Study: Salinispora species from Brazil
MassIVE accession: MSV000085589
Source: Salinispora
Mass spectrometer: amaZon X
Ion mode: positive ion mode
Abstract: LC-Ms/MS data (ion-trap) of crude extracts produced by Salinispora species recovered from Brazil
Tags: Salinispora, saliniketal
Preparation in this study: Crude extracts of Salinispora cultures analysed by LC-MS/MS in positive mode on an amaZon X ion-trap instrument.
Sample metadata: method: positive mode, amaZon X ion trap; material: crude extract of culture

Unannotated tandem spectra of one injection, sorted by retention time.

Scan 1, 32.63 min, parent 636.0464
618.2539 100
600.2188 24
565.3025 41
564.2539 38
548.2629 21
508.1744 21
450.1312 21
394.0854 35
295.1221 53
237.0803 41

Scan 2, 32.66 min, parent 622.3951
604.2728 66
586.2755 100
498.1503 17
496.1736 16
482.2002 19
452.2148 12
440.1436 17
394.1168 19
330.2089 17
290.0783 20

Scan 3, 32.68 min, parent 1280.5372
674.3675 6
664.3055 5
659.2719 8
658.8983 6
658.2921 100
644.2588 13
638.3931 5
591.0863 6
542.1327 8
370.0547 7

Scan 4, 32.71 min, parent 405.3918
387.3189 20
369.2457 11
356.2009 8
355.2421 100
338.2057 12
337.2336 93
319.2026 29
309.2394 20
273.1379 11
225.1758 9

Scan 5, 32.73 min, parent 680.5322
670.7469 4
663.2759 24
662.2590 100
661.4833 6
646.2518 7
645.2825 6
635.3416 3
634.2900 15
593.2881 14
592.2679 89

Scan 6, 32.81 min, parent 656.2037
638.2402 19
628.2148 16
614.2034 8
613.2410 11
612.2545 11
599.1910 10
598.2190 100
594.2510 4
570.1890 4
554.2253 4

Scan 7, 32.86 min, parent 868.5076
859.4628 93
832.4128 55
822.1805 94
808.4425 100
740.8402 55
672.2474 60
518.3983 58
490.0939 50
473.1171 55
390.0555 85

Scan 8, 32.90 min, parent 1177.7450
1133.5101 26
1107.4949 33
1059.7419 42
1008.3372 90
996.4996 100
829.2236 38
678.1479 32
658.3112 69
541.1797 78
458.1793 72

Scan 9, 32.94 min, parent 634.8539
617.2222 24
616.2688 100
599.2659 15
598.2502 33
558.2322 13
448.1774 11
408.1451 14
368.0845 19
340.0494 10
246.0429 18

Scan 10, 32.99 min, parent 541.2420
527.1169 35
524.5626 79
523.2266 58
501.7429 91
484.1796 58
442.1135 66
379.2419 100
376.6794 87
315.1174 60
235.0547 32

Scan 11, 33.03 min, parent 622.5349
604.2623 70
586.2080 100
498.1857 14
496.1414 18
482.1949 17
412.1228 19
394.1065 19
330.2509 13
290.0774 18
274.0472 13

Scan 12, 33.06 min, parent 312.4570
295.2587 100
294.0865 43

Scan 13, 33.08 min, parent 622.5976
604.2420 62
587.2528 19
586.2291 100
568.2480 14
498.1642 15
496.1735 16
482.1368 15
412.1078 16
394.1016 24
290.0477 20

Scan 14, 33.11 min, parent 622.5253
604.2747 50
586.2750 100
568.2335 13
500.1702 13
496.1901 15
482.1952 18
440.1416 15
412.1331 21
394.1220 32
290.0344 20

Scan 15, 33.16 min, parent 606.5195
589.2723 14
588.2571 100
570.2607 34
484.1450 13
482.1943 30
480.1567 21
396.1870 19
315.1782 14
274.0508 40
259.0309 21

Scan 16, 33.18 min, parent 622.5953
604.2189 43
587.2676 10
586.2499 100
498.1929 20
482.1919 17
440.0940 15
412.1441 12
394.1157 13
330.2239 10
290.0672 25

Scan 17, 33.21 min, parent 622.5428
604.2491 53
586.2491 100
496.1636 17
482.1618 21
440.1446 17
412.1577 17
394.1170 34
330.1896 16
290.0359 15
275.0961 13

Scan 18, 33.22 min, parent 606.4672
588.2382 100
570.2368 33
484.2026 22
482.1891 37
480.1609 48
424.1345 19
396.1275 19
330.1822 17
273.9999 49
259.0288 28

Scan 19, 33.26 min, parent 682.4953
665.2009 6
664.2860 100
646.2625 17
604.2637 17
587.3069 7
586.2761 91
568.2573 12
558.2654 19
394.1563 25
380.1691 6

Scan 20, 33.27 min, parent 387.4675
370.2916 25
369.2570 100
338.1874 3
337.2297 22
320.2264 5
319.2283 22
295.1995 2
241.1052 2
227.1077 2
209.0532 5

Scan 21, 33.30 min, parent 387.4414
370.2790 21
369.2583 100
355.2598 3
338.2570 7
337.2248 27
320.2227 3
319.2260 28
241.1431 3
209.1073 3

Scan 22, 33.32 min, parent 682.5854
665.2821 20
664.2478 100
646.2512 28
604.2462 17
587.2341 5
586.2606 97
568.2085 13
558.2503 12
432.1312 4
394.1193 31

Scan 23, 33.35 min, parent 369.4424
338.2826 19
337.2125 100
320.2576 33
319.2354 73
241.0907 33
229.0212 10
227.1508 42
223.0610 10
213.1449 24
208.9917 19

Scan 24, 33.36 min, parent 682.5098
665.2271 8
664.2850 100
646.2615 31
604.2497 22
587.2723 8
586.2319 92
568.2644 18
558.2509 14
460.1287 6
394.1538 33

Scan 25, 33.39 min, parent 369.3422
338.2500 19
337.2733 100
320.1819 21
319.3055 14
319.1836 66
263.0954 14
241.1758 33
227.0971 33
213.0908 34
209.1040 17

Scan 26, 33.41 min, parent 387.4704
370.2564 22
369.2350 100
338.2271 7
337.2557 25
320.2591 3
319.2225 17
295.2024 3
228.1233 4
227.0976 2
209.0921 4

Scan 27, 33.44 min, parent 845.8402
827.6276 8
809.4863 4
494.2734 3
405.3318 7
387.2712 93
370.2556 9
369.3002 100
337.2414 16
319.2610 14
241.1285 6

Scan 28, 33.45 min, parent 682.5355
665.2771 16
664.2698 100
646.2770 28
604.2341 21
594.2428 12
587.2435 7
586.2429 89
568.2354 9
558.2836 12
394.1302 20

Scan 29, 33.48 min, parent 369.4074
337.1970 54
320.1585 13
319.2050 100
261.1777 11
255.0959 23
237.1631 15
227.1409 14
215.1171 11
213.1337 15
209.1293 11

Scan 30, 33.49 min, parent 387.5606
370.4299 3
370.2438 19
369.2533 100
338.2165 7
337.2505 20
320.1662 5
319.2358 19
295.2004 2
227.1389 3
209.1145 4

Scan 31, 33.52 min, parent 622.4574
604.2535 61
586.2386 100
500.2150 13
498.1887 14
496.1554 11
482.1886 15
394.1572 27
378.1840 17
330.2039 11
290.0524 17

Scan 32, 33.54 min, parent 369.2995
337.1940 100
324.3235 21
320.1741 25
319.2853 84
287.0554 25
255.1860 26
227.1563 50
225.1881 24
213.1150 19
210.1169 16

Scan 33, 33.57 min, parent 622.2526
604.2612 57
586.2260 100
500.1591 10
498.1412 12
496.1798 11
482.2184 14
394.1444 18
378.1471 28
290.0431 24
271.9937 13

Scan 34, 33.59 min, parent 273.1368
254.1793 100

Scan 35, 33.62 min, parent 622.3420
604.2760 71
586.2534 100
568.2566 13
498.2024 10
482.1853 15
412.0674 9
394.1259 23
378.1561 22
330.1994 10
290.0242 18

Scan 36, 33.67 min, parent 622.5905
604.2465 88
586.2511 100
500.1424 16
496.1443 19
482.1706 22
440.1385 24
412.1592 19
394.1473 28
378.1853 19
290.0527 30

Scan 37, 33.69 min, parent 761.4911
743.2590 56
730.2635 16
729.2516 57
703.3015 16
702.3053 50
701.2753 84
675.2681 34
669.2363 35
616.2419 30
615.2545 100

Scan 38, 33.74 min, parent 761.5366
743.2321 55
729.2300 47
703.2297 19
702.2582 64
701.2865 86
675.2438 28
669.2466 31
616.2534 31
615.2333 100
489.1018 19

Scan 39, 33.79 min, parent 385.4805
367.2261 48
353.2050 59
336.2166 14
335.2266 100
325.1953 13
317.2035 41
285.1582 17
253.1382 38
235.1218 27
229.1080 11

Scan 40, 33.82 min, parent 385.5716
367.2038 29
354.2130 10
353.2163 52
336.2211 16
335.2129 100
317.2122 33
253.1005 19
235.0727 15
227.1472 10
209.1306 10

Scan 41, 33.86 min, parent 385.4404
367.2525 56
353.1996 75
336.2485 12
335.2291 100
317.2549 41
315.2461 13
285.1271 11
253.1657 18
235.0847 33
209.1062 14

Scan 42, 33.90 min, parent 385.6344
367.2661 57
354.2237 26
353.1627 57
336.2432 32
335.2368 100
317.2151 42
285.1576 23
277.1503 15
253.0793 22
235.0920 33

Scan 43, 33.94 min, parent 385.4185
367.2210 51
353.2154 53
336.2294 16
335.2027 100
317.2256 29
283.1797 11
253.1494 20
235.1165 22
227.1300 15
209.0936 15

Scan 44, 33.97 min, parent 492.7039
475.3058 10
474.3043 43
415.2712 33
414.2635 100
339.2272 4

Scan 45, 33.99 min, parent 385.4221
367.2441 47
354.2001 12
353.2148 45
336.2043 23
335.2490 100
325.2481 12
317.1891 29
253.1009 25
235.1603 17
209.0653 15

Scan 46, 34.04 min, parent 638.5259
621.2783 9
620.2765 100
603.3275 4
602.2942 22
585.2935 11
584.2933 44
552.2766 2
544.2680 3
476.2170 7
408.0995 2

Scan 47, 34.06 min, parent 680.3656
620.2466 28
602.1899 31
584.2260 12
410.1297 100
392.1339 52
314.0404 23
301.0556 21
290.0745 14
288.0214 60
286.0538 18

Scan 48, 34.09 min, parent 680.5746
620.2718 33
602.2474 22
584.2272 17
411.1226 14
410.1164 100
392.1089 65
314.0682 28
301.0388 27
290.0558 17
288.0383 48

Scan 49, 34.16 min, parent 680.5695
620.2354 43
602.2436 18
410.1144 100
392.0969 67
364.0698 15
314.0300 30
301.0296 27
290.0219 17
288.0370 42
286.0531 15

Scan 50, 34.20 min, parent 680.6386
620.2473 41
602.2249 23
584.2311 16
411.1084 14
410.1229 100
392.0980 67
314.0560 21
301.0739 19
287.9980 53
286.1032 13

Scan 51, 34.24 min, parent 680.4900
662.2458 10
620.2454 33
602.2167 21
412.1283 11
410.1031 100
392.1398 57
314.0432 26
301.0609 20
290.0493 11
288.0212 52

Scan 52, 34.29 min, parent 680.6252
620.2397 33
602.2494 23
411.1218 14
410.0855 100
392.0849 36
364.1041 12
314.0428 25
301.0466 21
290.0616 20
288.0204 59

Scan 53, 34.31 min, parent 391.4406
361.9617 26
360.1484 32
335.1487 23
260.9605 13
256.1170 14
255.1035 100

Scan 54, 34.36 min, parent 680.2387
662.3005 23
620.2720 47
602.2374 33
584.2653 21
410.1124 100
392.1101 71
314.0440 18
301.0560 28
290.0503 20
288.0131 59

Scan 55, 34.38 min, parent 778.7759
761.3212 22
760.3036 68
742.2485 11
721.2928 43
720.2931 84
703.2627 61
702.2861 100
661.2446 5
643.2878 5
642.2363 7

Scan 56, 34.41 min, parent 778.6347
761.2910 21
760.3108 71
742.3215 10
721.2665 44
720.2733 79
703.2638 42
702.2848 100
700.3589 8
643.3147 5
642.2986 7

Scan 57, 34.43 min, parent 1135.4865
1116.4244 40
1103.4130 100
1097.5225 43
1076.4058 46
966.2762 64
797.2634 36
727.3362 56
543.1244 64
453.1810 45
357.0863 43

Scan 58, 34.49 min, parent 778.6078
761.2880 15
760.2919 74
742.2820 14
721.2828 47
720.2831 99
703.2766 51
702.2872 100
660.2795 6
649.2964 6
643.2681 6

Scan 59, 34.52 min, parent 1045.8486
1028.3247 57
1027.4606 63
993.1537 65
988.2202 56
903.4944 92
721.2669 86
710.2740 57
584.1814 100
528.1801 64
423.4611 75

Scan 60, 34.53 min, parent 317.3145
299.2726 24
280.1795 30
272.9922 100
270.9920 51
257.1483 53
226.0229 27

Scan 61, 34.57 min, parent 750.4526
707.2769 23
706.3163 100
646.2662 19
446.2439 21
414.2525 21
402.2621 11
386.2408 6
354.1909 13
342.1648 5
230.0820 9

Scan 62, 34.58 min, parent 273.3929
252.7434 63
200.0860 100

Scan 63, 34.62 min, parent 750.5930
707.2812 25
706.3101 100
674.2726 9
646.2975 24
446.2780 16
414.2442 27
402.2569 14
386.2159 10
354.2090 11
342.2231 9

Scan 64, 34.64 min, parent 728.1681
710.2688 25
696.2527 25
678.2418 100
650.2194 12
636.2523 34
632.3082 15
618.2484 72
600.2192 31
574.2334 24
556.2596 12

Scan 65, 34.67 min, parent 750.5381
707.2890 22
706.3000 100
647.2736 7
646.2692 19
446.2717 15
414.2219 22
402.2089 13
354.1554 9
300.1585 9
230.1067 7

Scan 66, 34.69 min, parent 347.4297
287.1798 31
273.0236 60
255.1173 56
212.0860 100
211.1218 65
206.9917 46

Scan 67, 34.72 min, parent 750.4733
707.3008 22
706.3198 100
690.2375 6
647.3159 6
646.2795 15
527.1681 8
446.2333 16
414.2451 26
402.2614 11
354.2005 12

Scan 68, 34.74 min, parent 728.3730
710.2761 25
696.2854 17
678.2365 90
660.2234 23
618.2244 100
600.2503 46
574.2832 33
556.2460 38
496.2183 21
450.1423 14

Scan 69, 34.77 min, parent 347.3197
344.8345 14
336.9666 79
336.1797 49
311.1786 16
288.0223 12
277.1482 100
241.1165 11
231.2734 10
211.0511 79

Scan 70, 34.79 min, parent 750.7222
707.3142 30
706.3083 100
690.3041 16
647.2554 7
646.2873 19
446.2892 15
414.2505 19
402.2493 8
386.2227 6
354.2041 10

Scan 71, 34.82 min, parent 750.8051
707.3177 29
706.2742 100
690.2655 16
646.2622 20
527.1047 6
446.2490 20
414.2059 14
402.1783 13
354.2593 10
342.2288 12

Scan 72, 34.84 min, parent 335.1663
325.1485 64
317.2328 12
316.9301 83
316.2103 39
292.9605 14
274.1431 4
241.9606 41
228.1481 100
221.0099 2
213.0479 6

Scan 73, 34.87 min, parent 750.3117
707.2888 23
706.3068 100
691.2344 21
690.2958 64
646.2896 14
578.1894 12
527.1256 12
521.3372 10
446.2424 14
414.2742 24

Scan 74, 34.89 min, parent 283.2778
265.2103 8
264.1163 9
241.0537 100
223.0856 17

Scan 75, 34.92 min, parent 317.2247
298.0535 45
288.1789 100
244.1167 85

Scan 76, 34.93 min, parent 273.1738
254.8660 100
254.3074 52

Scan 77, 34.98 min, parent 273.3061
245.9590 100
237.2361 78

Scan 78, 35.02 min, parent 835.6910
776.3234 2
707.2781 34
706.4432 9
706.2920 100
689.3127 7
688.3270 12
674.2345 4
646.2159 3
628.3262 2
534.1905 2

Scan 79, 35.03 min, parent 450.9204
283.1148 100
269.1065 27
255.0893 8
241.0959 15
227.0758 6

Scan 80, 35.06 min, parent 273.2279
255.0611 100
254.1165 55

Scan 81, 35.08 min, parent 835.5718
776.2363 4
707.3212 32
706.2856 100
689.3146 8
688.3024 11
675.2966 4
647.2617 2
646.3232 12

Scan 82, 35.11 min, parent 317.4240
300.2101 94
299.2418 70
290.2410 48
279.1788 59
260.9910 100
200.0197 11

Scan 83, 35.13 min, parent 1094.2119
1079.5233 56
1076.5991 49
1075.5117 100
1057.5486 77
1028.3699 50
1002.3363 90
896.3739 48
709.1490 95
643.2437 78
636.2852 73

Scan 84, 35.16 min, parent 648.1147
638.7744 15
630.2665 100
629.2982 24
616.2126 14
612.3102 31
528.3965 30
527.3979 51
420.0948 15
410.0872 14
368.1001 16

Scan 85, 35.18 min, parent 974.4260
964.9180 36
955.4136 51
942.4178 75
941.3795 64
910.4305 39
904.5853 100
877.3458 37
802.1488 37
702.1787 39
340.1807 41

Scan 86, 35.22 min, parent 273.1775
254.2108 100

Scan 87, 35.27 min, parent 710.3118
693.2147 27
692.2582 100
691.2787 27
678.2445 72
677.2548 87
674.2833 45
651.2542 39
622.2893 38
360.1401 32
324.0901 29

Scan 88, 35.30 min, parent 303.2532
284.1481 100
267.1798 93

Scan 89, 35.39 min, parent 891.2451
879.2431 70
873.2172 67
872.4762 69
859.3200 100
854.2778 70
751.7808 71
715.3073 60
656.8703 92
472.3373 71
328.0818 74

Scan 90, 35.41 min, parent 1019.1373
1014.2155 64
1001.4080 85
1000.4313 100
959.3356 62
946.2447 76
769.2429 68
746.2164 58
700.3054 78
609.1818 78
592.3677 81

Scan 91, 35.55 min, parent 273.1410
255.3983 100

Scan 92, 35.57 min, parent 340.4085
331.2826 100
323.2104 46
322.1545 72
295.0564 26
277.1489 47
255.2424 21
248.2104 26
239.8366 52
227.1170 50
212.0850 22

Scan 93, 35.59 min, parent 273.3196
254.1792 51
215.1176 100

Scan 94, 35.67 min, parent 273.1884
255.2107 100

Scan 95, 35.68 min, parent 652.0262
634.2635 100
633.3096 66
616.4611 40
616.2630 56
615.8859 97
607.3962 33
432.1617 40
414.2036 46
396.1685 45
263.0408 33

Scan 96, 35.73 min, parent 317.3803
302.9298 100
298.1116 13
293.8015 22

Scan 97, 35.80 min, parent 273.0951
254.3736 97
254.1484 100
211.9919 47

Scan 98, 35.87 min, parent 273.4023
256.1165 100

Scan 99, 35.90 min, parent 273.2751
255.2415 100
254.2100 40
202.0542 37

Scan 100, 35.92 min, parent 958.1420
945.1794 37
943.7519 29
939.3640 100
925.3356 34
921.4555 32
909.7437 43
845.6183 25
501.1922 30
461.1511 31
325.0488 33
